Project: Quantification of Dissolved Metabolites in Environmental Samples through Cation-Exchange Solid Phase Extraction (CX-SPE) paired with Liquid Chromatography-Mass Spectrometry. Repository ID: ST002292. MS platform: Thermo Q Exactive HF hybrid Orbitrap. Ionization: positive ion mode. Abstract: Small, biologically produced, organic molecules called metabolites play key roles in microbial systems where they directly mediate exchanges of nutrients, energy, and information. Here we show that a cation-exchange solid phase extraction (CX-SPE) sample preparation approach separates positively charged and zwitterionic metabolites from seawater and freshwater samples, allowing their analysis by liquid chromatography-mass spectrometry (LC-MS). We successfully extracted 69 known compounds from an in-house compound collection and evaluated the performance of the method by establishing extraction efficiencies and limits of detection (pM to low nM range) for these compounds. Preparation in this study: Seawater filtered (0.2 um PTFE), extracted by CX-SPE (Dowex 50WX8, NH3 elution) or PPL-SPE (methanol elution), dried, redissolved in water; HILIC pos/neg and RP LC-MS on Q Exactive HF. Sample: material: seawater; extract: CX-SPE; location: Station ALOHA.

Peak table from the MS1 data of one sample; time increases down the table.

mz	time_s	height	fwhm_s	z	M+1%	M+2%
551.211	451	3.3e4	46	-	-	-
224.092	451	3.0e4	87	-	-	-
340.619	451	3.0e4	25	-	-	-
317.171	451	2.8e4	23	-	-	-
335.159	451	2.7e4	9	-	-	-
294.952	451	2.7e4	11	-	-	-
148.097	451	2.5e4	5	-	-	-
224.100	451	2.3e4	9	-	-	-
154.086	451	2.2e4	8	-	-	-
427.155	451	2.1e4	9	-	-	-
277.155	451	1.8e4	5	-	-	-
540.535	451	1.7e4	11	-	-	-
412.390	452	8.7e4	4	-	-	-
452.322	452	3.4e4	23	-	-	-
447.692	452	3.3e4	17	-	-	-
90.056	452	3.1e4	36	-	-	-
144.928	452	2.7e4	43	-	-	-
235.914	452	2.6e4	4	-	-	-
142.123	452	1.9e4	6	-	-	-
127.051	453	8.1e4	18	-	-	-
140.034	453	7.3e4	12	-	-	-
256.059	453	6.9e4	140	-	-	-
104.969	453	5.4e4	11	-	-	-
209.154	453	3.6e4	12	-	-	-
245.113	453	2.8e4	6	-	-	-
141.964	453	2.3e4	11	-	-	-
615.263	454	1.1e5	101	-	-	-
439.212	454	4.7e4	49	-	-	-
106.948	454	3.9e4	17	-	-	-
142.080	454	3.8e4	23	-	-	-
178.987	454	3.3e4	14	-	-	-
195.113	454	2.9e4	92	-	-	-
113.060	454	2.9e4	33	-	-	-
68.050	454	2.4e4	21	-	-	-
98.061	454	2.1e4	15	-	-	-
165.988	455	1.3e5	16	-	-	-
179.005	455	1.2e5	15	-	-	-
166.975	455	8.2e4	138	-	-	-
449.338	455	5.4e4	8	-	-	-
123.056	455	5.2e4	26	-	-	-
109.040	455	4.7e4	13	-	-	-
145.986	455	3.8e4	98	-	-	-
163.076	455	3.5e4	119	-	-	-
188.128	455	3.3e4	13	-	-	-
210.059	455	2.8e4	5	-	-	-
100.087	455	2.8e4	19	-	-	-
187.121	455	2.5e4	9	-	-	-
345.181	455	2.3e4	9	-	-	-
207.124	455	2.2e4	6	-	-	-
262.144	455	2.0e4	7	-	-	-
100.937	455	1.2e5	16	-	-	-
396.395	455	7.9e4	77	-	-	-
489.045	455	6.7e4	15	-	-	-
399.347	455	5.0e4	17	-	-	-
163.001	455	4.6e4	18	-	-	-
96.058	455	3.1e4	149	-	-	-
217.107	455	2.7e4	11	-	-	-
422.203	455	2.3e4	55	-	-	-
105.070	455	2.3e4	10	-	-	-
536.165	456	4.3e4	11	-	-	-
226.122	456	3.3e4	71	-	-	-
275.104	456	3.0e4	16	-	-	-
222.149	456	2.9e4	22	-	-	-
109.102	456	2.4e4	12	-	-	-
91.042	456	2.2e4	12	-	-	-
115.948	457	1.1e5	14	-	-	-
227.267	457	4.6e4	20	-	-	-
135.011	457	3.8e4	17	-	-	-
606.141	457	2.1e4	5	-	-	-
82.053	457	2.1e4	12	-	-	-
180.381	458	7.1e4	16	-	-	-
240.068	458	6.2e4	15	-	-	-
613.246	458	5.9e4	140	-	-	-
136.994	458	4.9e4	14	-	-	-
385.197	458	4.4e4	26	-	-	-
180.831	458	3.9e4	12	-	-	-
181.097	458	3.8e4	70	-	-	-
395.053	458	3.3e4	7	-	-	-
183.965	458	3.2e4	8	-	-	-
124.040	458	3.1e4	141	-	-	-
318.170	458	3.0e4	37	-	-	-
284.161	458	2.8e4	11	-	-	-
393.291	458	2.7e4	15	-	-	-
150.965	459	6.3e4	13	-	-	-
136.097	459	5.3e4	12	-	-	-
168.066	459	3.5e4	37	-	-	-
182.049	459	3.3e4	17	-	-	-
464.993	459	3.2e4	77	-	-	-
564.259	459	3.1e4	30	-	-	-
167.093	459	3.1e4	99	-	-	-
131.163	459	2.7e4	25	-	-	-
189.020	459	2.6e4	53	-	-	-
164.107	459	2.0e4	9	-	-	-
227.264	460	4.0e4	37	-	-	-
616.265	460	3.5e4	38	-	-	-
224.092	460	3.1e4	109	-	-	-
403.234	460	2.9e4	21	-	-	-
153.102	460	2.8e4	12	-	-	-
313.144	460	2.3e4	9	-	-	-
431.287	461	1.2e5	8	-	-	-
373.234	461	1.2e5	8	-	-	-
185.067	461	8.4e4	18	-	-	-
181.646	461	5.5e4	16	-	-	-
437.612	461	4.4e4	10	-	-	-
659.288	461	4.0e4	31	-	-	-
202.108	461	3.8e4	19	-	-	-
173.092	461	3.4e4	61	-	-	-
212.900	461	3.2e4	21	-	-	-
170.118	461	2.8e4	17	-	-	-
244.118	461	2.6e4	7	-	-	-
208.170	461	2.4e4	10	-	-	-
245.079	461	2.1e4	6	-	-	-
291.112	462	1.2e5	9	-	-	-
232.062	462	6.1e4	87	-	-	-
358.163	462	4.9e4	35	-	-	-
315.158	462	4.5e4	77	-	-	-
379.172	462	3.7e4	39	-	-	-
88.022	462	3.1e4	19	-	-	-
167.082	462	2.9e4	6	-	-	-
244.134	462	2.8e4	11	-	-	-
113.084	462	2.5e4	95	-	-	-
142.123	462	2.4e4	58	-	-	-
84.081	462	2.1e4	15	-	-	-
369.102	462	1.8e4	11	-	-	-
218.970	463	1.0e5	10	-	-	-
257.153	463	8.2e4	90	-	-	-
196.028	463	5.6e4	9	-	-	-
543.156	463	5.2e4	11	-	-	-
678.997	463	3.5e4	50	-	-	-
572.135	463	2.9e4	8	-	-	-
407.051	463	2.8e4	9	-	-	-
250.107	463	2.6e4	39	-	-	-
124.460	463	2.6e4	11	-	-	-
227.175	463	2.3e4	8	-	-	-
397.398	463	1.9e4	8	-	-	-
430.058	464	8.2e4	10	-	-	-
144.077	464	5.3e4	63	-	-	-
382.201	464	4.1e4	32	-	-	-
125.110	464	3.1e4	14	-	-	-
138.055	464	2.6e4	10	-	-	-
98.090	464	2.4e4	11	-	-	-
523.232	464	2.0e4	7	-	-	-
120.056	464	1.8e4	6	-	-	-
139.018	464	1.8e4	12	-	-	-
62.073	465	8.8e4	16	-	-	-
78.956	465	2.8e4	73	-	-	-
232.044	465	2.8e4	9	-	-	-
229.199	465	1.9e4	7	-	-	-
214.126	466	7.2e4	170	-	-	-
641.146	466	6.4e4	12	-	-	-
466.991	466	2.4e4	9	-	-	-
126.105	467	1.3e5	13	-	-	-
87.092	467	7.9e4	7	-	-	-
119.084	467	4.3e4	15	-	-	-
177.143	467	3.9e4	16	-	-	-
123.742	467	3.6e4	10	-	-	-
180.160	467	3.5e4	127	-	-	-
68.050	467	2.7e4	50	-	-	-
115.123	467	2.3e4	5	-	-	-
170.129	467	2.0e4	11	-	-	-
648.699	467	1.9e4	10	-	-	-
141.114	468	2.8e4	57	-	-	-
188.128	468	2.4e4	6	-	-	-
181.150	469	5.2e4	14	-	-	-
298.176	469	2.5e4	59	-	-	-
187.144	469	2.4e4	9	-	-	-
150.113	469	2.4e4	39	-	-	-
178.058	469	2.3e4	13	-	-	-
97.065	469	2.3e4	61	-	-	-
163.087	469	2.2e4	11	-	-	-
512.504	469	2.2e4	6	-	-	-
244.118	469	2.1e4	7	-	-	-
252.123	469	1.8e4	7	-	-	-
579.689	470	4.6e4	8	-	-	-
208.133	470	2.7e4	9	-	-	-
506.206	470	2.5e4	23	-	-	-
137.071	470	2.4e4	60	-	-	-
84.045	470	2.2e4	31	-	-	-
208.097	470	1.8e4	13	-	-	-
105.045	470	9.8e4	10	-	-	-
136.022	470	7.2e4	40	-	-	-
231.052	470	4.8e4	16	-	-	-
237.087	470	3.1e4	16	-	-	-
166.059	470	3.1e4	11	-	-	-
474.646	470	2.9e4	13	-	-	-
312.145	470	2.8e4	11	-	-	-
98.097	470	2.5e4	12	-	-	-
189.074	470	2.5e4	24	-	-	-
79.042	470	2.4e4	141	-	-	-
103.956	470	1.7e4	8	-	-	-
204.123	471	8.0e4	21	-	-	-
126.055	471	2.9e4	29	-	-	-
315.301	471	1.8e4	10	-	-	-
162.103	472	2.3e4	41	-	-	-
239.149	472	2.1e4	89	-	-	-
226.211	472	2.0e4	19	-	-	-
335.159	472	1.9e4	6	-	-	-
153.066	473	3.4e4	46	-	-	-
173.071	473	2.7e4	32	-	-	-
109.102	473	2.6e4	17	-	-	-
140.107	473	2.2e4	14	-	-	-
153.102	473	2.0e4	6	-	-	-
133.072	474	3.1e4	9	-	-	-
245.113	474	2.4e4	9	-	-	-
314.018	474	1.7e4	7	-	-	-
255.044	475	3.1e4	12	-	-	-
160.108	475	2.0e4	15	-	-	-
155.054	476	9.7e4	11	-	-	-
131.163	476	1.8e4	9	-	-	-
212.900	477	3.8e4	4	-	-	-
211.295	477	3.7e4	45	-	-	-
466.991	477	2.3e4	14	-	-	-
185.129	477	2.1e4	9	-	-	-
521.217	477	2.0e4	9	-	-	-
141.034	478	4.0e4	14	-	-	-
292.015	478	2.8e4	60	-	-	-
222.113	478	2.2e4	24	-	-	-
113.084	478	1.8e4	27	-	-	-
250.941	478	1.8e4	7	-	-	-
170.081	479	2.4e4	10	-	-	-
244.134	479	2.1e4	44	-	-	-
140.071	479	1.9e4	11	-	-	-
262.144	479	1.9e4	16	-	-	-
167.093	479	1.9e4	9	-	-	-
352.047	480	2.0e4	18	-	-	-
216.124	480	1.9e4	15	-	-	-
164.093	480	1.6e4	11	-	-	-
105.045	481	9.0e4	4	-	-	-
138.137	481	4.0e4	17	-	-	-
551.211	481	3.4e4	79	-	-	-
394.234	481	2.8e4	91	-	-	-
240.123	481	2.2e4	19	-	-	-
170.118	481	2.2e4	18	-	-	-
137.046	481	2.0e4	12	-	-	-
84.081	481	2.0e4	17	-	-	-
180.109	481	1.9e4	23	-	-	-
112.062	482	3.4e4	19	-	-	-
368.601	482	3.0e4	20	-	-	-
210.059	482	2.9e4	62	-	-	-
113.060	482	2.4e4	33	-	-	-
184.108	482	2.1e4	27	-	-	-
446.665	482	2.1e4	9	-	-	-
113.046	482	1.9e4	16	-	-	-
108.056	482	1.6e4	8	-	-	-
103.095	482	1.6e4	14	-	-	-
100.051	483	4.6e4	10	-	-	-
252.123	483	1.6e4	6	-	-	-
139.143	484	1.2e5	13	-	-	-
93.138	484	4.6e4	12	-	-	-
658.251	484	2.2e4	22	-	-	-
202.108	484	2.2e4	17	-	-	-
225.123	484	2.0e4	14	-	-	-
244.118	484	1.9e4	10	-	-	-
580.688	485	3.6e4	17	-	-	-
61.068	485	2.9e4	31	-	-	-
233.112	485	1.7e4	9	-	-	-
105.045	486	9.5e4	7	-	-	-
199.127	486	3.1e4	20	-	-	-
148.112	486	2.6e4	54	-	-	-
136.076	486	2.0e4	26	-	-	-
551.710	486	2.0e4	17	-	-	-
92.071	486	1.9e4	17	-	-	-
85.040	486	1.7e4	10	-	-	-
197.056	486	1.6e4	14	-	-	-
157.061	486	3.1e4	9	-	-	-
580.190	486	2.5e4	22	-	-	-
170.100	486	2.1e4	24	-	-	-
212.323	486	1.7e4	22	-	-	-
167.118	486	1.7e4	13	-	-	-
217.089	486	1.6e4	8	-	-	-
140.959	487	2.0e4	26	-	-	-
120.056	488	2.5e4	16	-	-	-
224.100	488	2.4e4	34	-	-	-
114.055	488	2.1e4	20	-	-	-
88.022	488	2.0e4	24	-	-	-
536.166	488	1.8e4	11	-	-	-
335.159	488	1.8e4	20	-	-	-
314.018	488	1.8e4	20	-	-	-
218.936	488	1.6e4	12	-	-	-
456.156	489	2.8e4	12	-	-	-
98.061	490	2.1e4	11	-	-	-
403.234	490	2.0e4	22	-	-	-
474.145	491	7.7e4	30	-	-	-
505.121	491	4.7e4	35	-	-	-
188.128	491	2.8e4	27	-	-	-
135.102	491	2.4e4	7	-	-	-
73.066	491	1.8e4	22	-	-	-
131.163	491	1.8e4	4	-	-	-
153.077	491	1.8e4	14	-	-	-
297.145	491	1.7e4	12	-	-	-
126.055	491	1.6e4	15	-	-	-
241.082	491	1.6e4	7	-	-	-
105.045	492	8.6e4	7	-	-	-
492.238	492	2.5e4	35	-	-	-
469.705	492	2.4e4	13	-	-	-
154.086	492	2.1e4	17	-	-	-
178.108	493	8.6e4	23	-	-	-
550.710	493	7.5e4	16	-	-	-
121.040	493	7.1e4	12	-	-	-
579.278	493	4.2e4	121	-	-	-
317.171	493	2.6e4	48	-	-	-
104.107	493	2.3e4	13	-	-	-
659.287	493	2.2e4	7	-	-	-
158.097	493	2.1e4	52	-	-	-
331.202	493	1.9e4	13	-	-	-
238.108	494	2.0e4	20	-	-	-
315.301	494	1.9e4	15	-	-	-
393.291	494	1.8e4	7	-	-	-
140.107	495	2.0e4	18	-	-	-
229.199	495	1.6e4	11	-	-	-
92.071	496	2.4e4	36	-	-	-
198.149	496	2.4e4	36	-	-	-
121.029	496	2.3e4	36	-	-	-
163.087	496	2.3e4	23	-	-	-
96.078	496	2.2e4	59	-	-	-
146.118	496	2.1e4	13	-	-	-
352.047	496	2.1e4	14	-	-	-
463.136	496	2.1e4	10	-	-	-
196.109	497	6.4e4	11	-	-	-
102.067	497	2.5e4	50	-	-	-
184.072	497	2.2e4	12	-	-	-
164.107	497	2.1e4	6	-	-	-
122.060	497	2.1e4	9	-	-	-
312.145	497	2.0e4	12	-	-	-
326.160	497	1.8e4	8	-	-	-
369.102	498	2.4e4	38	-	-	-
313.143	498	2.2e4	13	-	-	-
167.093	498	2.1e4	21	-	-	-
188.092	498	2.0e4	18	-	-	-
198.186	498	1.6e4	9	-	-	-
216.096	499	2.9e4	27	-	-	-
237.076	499	2.7e4	36	-	-	-
285.182	499	2.3e4	24	-	-	-
220.133	499	1.9e4	10	-	-	-
147.077	499	1.8e4	7	-	-	-
180.109	499	1.8e4	13	-	-	-
352.260	499	1.7e4	8	-	-	-
243.105	499	1.6e4	9	-	-	-
103.956	499	1.6e4	10	-	-	-
496.120	500	3.6e4	9	-	-	-
98.985	500	2.3e4	44	-	-	-
265.119	500	2.2e4	13	-	-	-
93.035	500	2.0e4	16	-	-	-
272.152	500	1.8e4	15	-	-	-
549.072	500	5.7e4	11	-	-	-
337.983	500	5.1e4	11	-	-	-
547.074	500	5.0e4	10	-	-	-
335.986	500	4.8e4	10	-	-	-
602.663	500	3.4e4	10	-	-	-
185.069	500	3.4e4	19	-	-	-
217.089	500	2.1e4	11	-	-	-
134.071	500	2.0e4	56	-	-	-
678.997	500	1.6e4	5	-	-	-
175.098	500	1.6e4	13	-	-	-
170.100	500	1.6e4	8	-	-	-
526.098	501	2.9e4	10	-	-	-
318.170	501	2.2e4	21	-	-	-
390.576	501	2.1e4	8	-	-	-
101.108	501	2.1e4	6	-	-	-
153.102	501	2.1e4	13	-	-	-
280.121	501	1.9e4	12	-	-	-
98.091	501	1.8e4	12	-	-	-
108.056	501	1.7e4	7	-	-	-
124.898	502	3.6e4	9	-	-	-
497.119	503	4.5e4	12	-	-	-
132.066	503	2.6e4	30	-	-	-
126.896	503	2.6e4	10	-	-	-
453.190	503	2.1e4	57	-	-	-
290.073	503	1.6e4	15	-	-	-
84.081	505	2.1e4	23	-	-	-
136.971	505	1.9e4	13	-	-	-
299.160	506	4.8e4	109	-	-	-
208.097	506	1.9e4	6	-	-	-
272.144	507	1.2e5	202	-	-	-
368.069	507	2.5e4	8	-	-	-
401.248	507	2.4e4	38	-	-	-
175.108	507	2.1e4	13	-	-	-
119.084	507	2.1e4	9	-	-	-
162.050	507	2.0e4	9	-	-	-
315.301	507	2.0e4	7	-	-	-
157.134	507	1.8e4	7	-	-	-
614.250	507	1.7e4	19	-	-	-
211.868	507	1.6e4	26	-	-	-
105.045	508	9.0e4	13	-	-	-
551.710	508	2.0e4	10	-	-	-
340.123	509	7.1e4	9	-	-	-
185.092	509	6.2e4	16	-	-	-
232.137	509	2.5e4	44	-	-	-
146.081	509	2.2e4	28	-	-	-
86.097	509	1.8e4	20	-	-	-
155.082	509	1.8e4	17	-	-	-
235.108	509	1.7e4	7	-	-	-
178.987	509	1.7e4	8	-	-	-
578.275	510	1.3e5	139	-	-	-
474.145	510	7.3e4	25	-	-	-
153.027	510	3.8e4	9	-	-	-
131.045	510	3.4e4	12	-	-	-
463.136	510	2.9e4	23	-	-	-
580.687	510	2.6e4	52	-	-	-
122.060	510	2.3e4	94	-	-	-
